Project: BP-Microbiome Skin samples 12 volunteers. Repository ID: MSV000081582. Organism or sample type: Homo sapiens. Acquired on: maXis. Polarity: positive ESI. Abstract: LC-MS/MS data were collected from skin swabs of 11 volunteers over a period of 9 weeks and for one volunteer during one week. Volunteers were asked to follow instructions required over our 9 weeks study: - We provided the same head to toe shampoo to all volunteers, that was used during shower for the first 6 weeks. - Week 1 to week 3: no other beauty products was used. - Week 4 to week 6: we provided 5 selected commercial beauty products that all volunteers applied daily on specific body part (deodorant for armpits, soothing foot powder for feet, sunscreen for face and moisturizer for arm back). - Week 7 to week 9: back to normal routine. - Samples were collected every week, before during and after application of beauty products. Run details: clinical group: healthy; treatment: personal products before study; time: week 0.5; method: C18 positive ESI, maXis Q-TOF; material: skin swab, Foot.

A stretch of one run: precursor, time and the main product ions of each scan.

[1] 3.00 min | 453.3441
125.029 66
147.081 92
180.136 63
186.040 100
209.088 44
209.165 85
209.191 32
209.919 27
225.110 55
226.191 51
242.237 8
267.154 75
306.165 48
306.948 63
325.161 30
326.273 58
335.236 73
349.161 34
352.994 53
395.203 47
417.307 47
419.002 52
435.317 23
437.198 53
437.231 48
451.251 78

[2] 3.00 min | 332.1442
95.084 42
105.035 36
123.076 43
130.042 37
137.064 37
145.051 44
146.075 35
146.970 31
149.059 100
149.133 39
153.059 48
181.052 32
192.124 33
194.075 28
195.070 31
210.107 40
211.078 77
216.105 26
219.075 26
223.075 24
235.112 34
244.085 35
249.139 38
251.107 28
253.093 30
259.115 26
277.121 50
277.179 27
292.042 29
295.118 31
296.140 35
297.163 29
307.924 34
313.145 37
315.141 49
315.243 35

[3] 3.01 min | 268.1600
111.035 9
125.064 54
161.064 49
163.101 40
174.090 34
187.104 29
189.116 21
190.140 48
193.082 47
203.064 57
208.068 44
215.107 48
221.037 12
249.142 71
250.125 41
250.150 35
251.158 100
266.310 34
268.159 90

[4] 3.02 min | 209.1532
82.943 96
85.065 58
105.070 86
109.100 47
121.058 51
127.111 53
131.071 84
143.999 83
149.062 55
176.100 51
186.933 55
193.029 100

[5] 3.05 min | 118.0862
101.056 21
118.085 100

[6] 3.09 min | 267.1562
97.066 24
133.088 34
166.154 16
167.065 29
191.805 14
209.145 26
213.123 22
221.119 34
231.151 26
235.793 15
237.156 28
239.037 18
239.738 15
249.146 32
250.148 18
250.937 29
251.082 17
267.154 100

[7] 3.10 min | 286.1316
80.945 38
107.089 76
111.082 56
113.022 75
123.083 61
139.059 56
159.012 38
167.109 67
169.125 57
187.107 48
189.092 71
207.103 32
209.125 91
222.158 46
223.137 40
227.137 44
239.135 18
251.123 70
253.178 55
261.048 60
265.082 62
267.086 69
269.140 49
269.247 67
272.008 16
286.130 100

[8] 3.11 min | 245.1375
83.095 16
97.095 36
121.903 27
125.033 23
125.095 36
143.109 28
159.004 34
171.121 14
173.134 20
177.004 36
180.146 29
185.108 26
189.107 31
190.115 9
199.182 35
202.119 20
205.003 32
211.137 37
214.096 47
219.017 37
227.122 40
229.182 34
235.936 6
235.988 10
237.113 34
245.135 100

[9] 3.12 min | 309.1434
97.097 63
111.115 84
131.084 55
137.067 71
181.065 36
212.140 50
215.174 63
233.111 40
243.182 67
250.141 13
253.121 45
255.906 43
258.070 74
270.008 56
276.105 100
286.881 17
289.178 70
291.131 62
292.134 53
293.185 43

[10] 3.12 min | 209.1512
87.040 34
99.040 31
105.031 61
117.062 43
143.992 47
149.060 100
175.102 15
179.792 5
191.067 40
191.137 33
192.072 46
192.105 55

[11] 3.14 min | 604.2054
83.048 18
107.048 16
161.054 19
165.054 15
180.088 14
184.049 17
185.042 14
190.052 17
205.089 21
214.015 18
219.102 15
237.150 15
248.989 14
265.103 20
266.106 17
270.152 18
287.147 15
293.080 24
301.331 15
339.090 14
341.085 17
349.202 17
365.036 17
384.153 14
388.110 15
397.083 20
417.868 15
440.144 42
441.150 16
505.041 15
542.311 14
573.179 14
582.538 17
589.179 16
602.123 15
604.208 100

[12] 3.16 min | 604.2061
179.110 24
182.051 20
187.014 23
189.045 27
193.049 31
205.091 31
209.119 18
244.069 22
244.138 18
252.025 21
263.166 20
289.100 20
303.090 21
323.141 33
347.114 19
379.213 20
387.116 26
390.098 22
403.211 25
404.177 19
409.088 21
414.162 29
440.148 22
441.144 20
442.151 27
465.109 23
468.735 22
501.326 22
545.199 20
559.533 25
561.156 23
570.249 23
583.124 21
602.074 25
602.567 20
604.205 100

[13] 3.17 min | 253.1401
111.021 11
117.092 19
135.118 15
151.096 21
179.112 24
192.996 26
219.170 15
220.083 28
228.142 3
235.070 13
237.117 21
253.139 100

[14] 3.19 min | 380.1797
93.069 59
95.043 50
99.044 45
111.084 38
134.104 34
182.083 23
189.108 52
191.027 49
191.062 47
192.996 43
202.110 35
204.972 34
233.076 35
244.144 36
245.071 59
248.139 100
249.139 34
249.186 20
250.066 36
255.057 39
263.089 54
285.065 40
286.134 20
290.875 44
307.188 61
308.674 7
324.151 34
324.208 37
329.037 23
332.163 47
339.101 47
345.150 36
362.220 51
363.181 31

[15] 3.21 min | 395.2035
135.079 16
149.049 16
162.069 18
167.106 11
175.149 25
176.784 9
179.072 17
183.058 22
205.086 15
209.131 19
211.092 16
211.111 32
224.196 17
253.109 12
255.086 15
263.082 11
265.131 12
276.108 20
282.166 19
333.161 15
333.204 13
335.200 15
337.166 18
340.832 4
341.206 15
344.113 4
359.180 15
372.181 19
377.319 17
379.213 14
393.002 16
393.084 10
393.189 12
395.208 100

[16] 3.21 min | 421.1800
76.074 28
167.066 47
167.109 27
177.070 28
181.082 31
190.057 50
202.074 34
205.097 41
206.089 35
211.102 32
213.071 31
217.089 57
218.087 27
230.086 28
231.064 28
233.077 100
234.073 44
238.122 31
254.062 28
277.077 37
279.159 27
282.088 32
315.087 51
324.101 28
337.106 29
349.214 27
351.146 32
365.238 30
369.190 28
371.150 28
383.155 41
401.164 41
402.164 30
404.162 38
408.763 35
419.210 27

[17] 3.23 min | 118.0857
109.275 11
118.086 100

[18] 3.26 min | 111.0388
77.995 37
99.012 100
99.912 39
99.990 46
100.129 33

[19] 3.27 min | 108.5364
77.998 100
95.012 76
96.015 100

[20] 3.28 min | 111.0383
79.016 81
87.004 84
88.021 100
91.026 78
100.067 74
102.034 71

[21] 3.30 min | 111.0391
88.022 100
97.530 51
98.512 63
99.008 10
99.530 57
99.920 7
105.209 16
107.171 4

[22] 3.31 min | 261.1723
121.099 5
151.030 41
167.104 38
178.124 33
189.108 41
191.150 39
207.098 21
209.117 25
225.152 33
226.146 23
237.983 33
245.134 100
246.142 15
247.789 12
250.110 32

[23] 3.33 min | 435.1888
107.048 31
121.038 19
121.069 16
136.130 12
139.050 23
139.151 6
140.050 20
187.148 22
193.118 12
207.169 12
225.149 9
236.920 18
237.162 23
238.729 17
253.096 31
267.070 8
279.116 9
281.099 10
318.162 13
338.143 15
373.244 13
380.259 22
381.190 8
389.055 11
391.073 17
393.250 17
395.943 19
399.181 15
417.169 8
433.221 13
433.308 4
435.187 100

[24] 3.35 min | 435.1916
107.046 37
120.060 41
121.036 42
122.066 47
133.068 24
139.049 38
144.066 41
180.988 15
181.044 100
189.062 46
205.080 24
207.058 49
218.864 18
230.973 16
233.078 39
233.144 45
235.091 32
236.101 30
253.140 15
256.109 48
261.135 33
284.170 35
297.222 29
298.196 38
306.189 33
317.950 25
363.200 22
387.128 28
387.277 8
394.931 28
399.217 24
399.253 28
416.208 22
419.194 40
419.332 30
421.129 57

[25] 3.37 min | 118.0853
118.084 100
118.108 52

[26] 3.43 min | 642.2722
101.060 42
121.069 33
151.038 48
161.023 45
163.149 37
176.050 40
181.048 100
185.138 37
195.062 30
209.119 31
217.161 37
233.129 26
247.135 31
265.136 38
280.180 24
284.157 34
308.193 26
310.199 52
313.210 28
343.104 59
349.213 39
349.351 26
357.385 43
361.131 40
364.949 38
373.156 35
421.158 37
503.106 25
527.233 29
535.877 32
563.372 34
569.039 29
583.167 30
608.276 30
624.215 24
640.346 36

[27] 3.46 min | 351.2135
84.045 45
84.078 23
107.087 37
150.981 18
165.092 24
174.109 39
191.150 16
198.097 31
239.086 22
241.076 28
247.095 20
297.081 19
298.014 18
306.224 27
331.070 26
331.179 18
333.197 29
351.211 100

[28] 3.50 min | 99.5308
88.032 58
91.026 75
97.029 100

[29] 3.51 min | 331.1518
96.054 40
97.988 44
122.035 53
125.060 22
129.100 31
145.046 38
149.064 95
150.064 55
151.071 100
155.080 50
155.184 32
159.112 44
163.071 32
181.073 24
197.142 42
227.101 24
239.076 29
253.112 21
257.074 25
270.207 42
277.178 41
287.117 33
295.183 38
297.153 27
302.790 31
306.927 32
309.083 23
313.115 5
315.120 33
329.196 52
331.150 21

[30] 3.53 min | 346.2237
125.095 100
129.071 82
133.100 45
143.106 90
156.035 92
157.107 15
167.027 60
203.129 70
211.177 50
212.897 48
235.162 64
242.092 83
255.153 54
257.195 37
267.174 43
269.806 43
275.201 76
282.039 42
289.290 7
293.198 79
294.210 80
305.087 74
309.205 60
311.219 50
312.237 68
313.207 37
321.818 49
328.118 20
330.235 14
331.320 39

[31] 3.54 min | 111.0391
88.024 94
90.939 27
91.011 36
91.036 41
97.026 82
99.009 100

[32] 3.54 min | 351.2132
107.066 46
109.067 38
132.967 41
135.116 34
136.112 39
140.071 17
168.030 36
198.137 24
208.094 44
218.138 39
228.160 37
235.091 48
277.090 22
293.130 13
300.904 22
315.184 25
333.270 10
349.169 25
349.195 23
351.211 100

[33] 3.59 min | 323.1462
90.979 15
123.076 10
125.978 16
139.080 19
161.094 20
179.073 13
193.121 15
205.012 12
207.141 18
223.133 15
245.008 14
251.170 12
264.878 10
287.162 12
305.181 14
307.143 13
307.203 13
316.148 9
321.155 14
323.149 100

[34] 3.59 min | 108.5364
85.078 7
87.004 100
98.012 60
107.015 69

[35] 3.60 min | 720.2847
91.051 27
151.074 18
156.067 24
163.071 30
167.065 15
175.107 26
177.088 22
179.992 16
181.048 100
181.092 23
182.052 22
193.068 30
287.128 17
295.094 18
300.104 16
303.091 42
319.138 18
321.109 19
325.088 24
330.192 28
331.164 21
338.147 18
343.110 23
344.113 21
434.298 23
456.248 21
515.165 20
587.010 16
607.388 21
634.944 18
645.260 32
654.829 39
673.231 25
674.194 16
677.290 22
718.181 18

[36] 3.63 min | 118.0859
101.022 21
118.085 100

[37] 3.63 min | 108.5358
89.963 42
97.513 46
98.516 100
99.010 55

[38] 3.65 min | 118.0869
91.053 35
98.959 31
107.513 51
118.088 100

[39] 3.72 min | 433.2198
89.053 57
107.048 85
113.057 58
121.062 53
125.098 42
141.101 54
143.104 46
174.098 56
183.069 53
187.115 42
203.106 38
206.146 40
217.123 42
219.225 41
226.795 39
261.983 42
265.107 38
265.752 65
307.169 100
308.172 50
335.173 55
350.182 75
351.136 53
361.166 45
362.177 45
363.192 38
367.173 47
371.211 69
379.247 45
386.099 45
388.266 48
393.119 38
401.152 86
415.194 46
431.266 52
433.216 83

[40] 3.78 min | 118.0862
117.142 11
117.475 17
118.087 100
118.133 5
